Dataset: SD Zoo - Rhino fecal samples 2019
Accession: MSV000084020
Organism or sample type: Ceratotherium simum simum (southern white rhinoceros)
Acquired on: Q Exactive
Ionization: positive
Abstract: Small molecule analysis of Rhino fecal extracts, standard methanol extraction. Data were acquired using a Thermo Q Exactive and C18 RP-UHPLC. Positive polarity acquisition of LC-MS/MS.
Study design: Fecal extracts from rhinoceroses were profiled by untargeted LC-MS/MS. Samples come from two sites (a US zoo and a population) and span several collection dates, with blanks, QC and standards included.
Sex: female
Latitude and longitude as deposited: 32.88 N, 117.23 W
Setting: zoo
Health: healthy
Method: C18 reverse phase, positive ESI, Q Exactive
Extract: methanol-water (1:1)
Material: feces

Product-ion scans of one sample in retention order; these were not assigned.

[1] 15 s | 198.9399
strong (>30%): 190.9888
medium (5-30%): 134.9987 162.9941 84.9600 181.9882 191.9894 153.0094 172.9783 116.9882 143.0319
weak (<5%): 178.9695 102.9702

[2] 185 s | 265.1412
strong (>30%): 265.1415 247.0754
medium (5-30%): 248.0787 247.1308
weak (<5%): 180.0593

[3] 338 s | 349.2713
strong (>30%): 349.2713
medium (5-30%): 293.2095
weak (<5%): 111.8958 58.9761

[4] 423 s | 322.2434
strong (>30%): 322.2433
medium (5-30%): 209.0787 265.1057 279.8468

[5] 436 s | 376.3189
strong (>30%): 376.3188
medium (5-30%): 89.0599 71.0861 85.1014 133.0855 222.8409 288.9525 111.0077 101.9106 57.0704 53.9671

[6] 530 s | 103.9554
strong (>30%): 62.9295
medium (5-30%): 58.0659 95.0654 78.0708

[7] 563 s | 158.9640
strong (>30%): 90.9767

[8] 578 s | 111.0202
strong (>30%): 93.0700 69.0452 83.0606 55.0548 91.0543
